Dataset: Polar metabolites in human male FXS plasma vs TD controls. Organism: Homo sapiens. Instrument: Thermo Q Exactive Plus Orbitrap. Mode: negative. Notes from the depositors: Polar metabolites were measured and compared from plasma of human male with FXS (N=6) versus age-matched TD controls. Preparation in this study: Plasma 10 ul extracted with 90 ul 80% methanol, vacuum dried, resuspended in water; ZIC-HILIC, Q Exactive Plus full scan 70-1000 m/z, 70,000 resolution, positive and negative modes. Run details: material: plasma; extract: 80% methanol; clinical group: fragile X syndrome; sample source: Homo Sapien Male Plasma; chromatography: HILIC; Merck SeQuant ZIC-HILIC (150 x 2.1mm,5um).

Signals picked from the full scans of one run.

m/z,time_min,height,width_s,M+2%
182.046,3.51,1.2e5,27,-
147.055,3.51,1.1e5,37,-
100.998,3.51,1.1e5,13,-
233.012,3.51,1.1e5,14,-
117.927,3.51,9.4e4,122,-
226.109,3.51,8.4e4,9,-
163.050,3.51,7.5e4,9,-
137.023,3.51,7.3e4,26,-
149.071,3.51,7.2e4,19,-
144.019,3.51,6.9e4,13,-
174.041,3.51,6.8e4,16,-
231.100,3.51,6.4e4,4,-
148.062,3.54,1.6e5,131,-
142.040,3.54,1.4e5,27,-
230.068,3.54,1.2e5,30,-
181.051,3.54,7.2e4,13,-
162.041,3.54,7.1e4,29,-
146.046,3.54,6.4e4,7,-
75.007,3.56,7.9e5,131,-
149.035,3.56,1.1e5,63,-
218.068,3.56,8.7e4,33,-
219.088,3.56,7.3e4,13,-
233.103,3.56,6.5e4,49,-
137.035,3.58,5.9e5,43,-
294.113,3.58,1.4e5,36,-
193.061,3.58,1.1e5,20,-
138.055,3.58,1.0e5,40,-
148.039,3.58,1.0e5,43,-
168.029,3.58,1.0e5,20,-
170.081,3.58,6.4e4,19,-
151.006,3.61,7.5e4,14,-
105.018,3.61,7.2e4,14,-
103.998,3.63,8.2e4,45,-
93.045,3.66,1.5e5,24,-
229.000,3.66,1.0e5,12,-
94.976,3.66,7.4e4,19,-
763.561,3.66,7.0e4,12,-
283.083,3.68,3.5e5,24,-
241.976,3.68,2.0e5,12,-
131.035,3.70,7.8e5,6,-
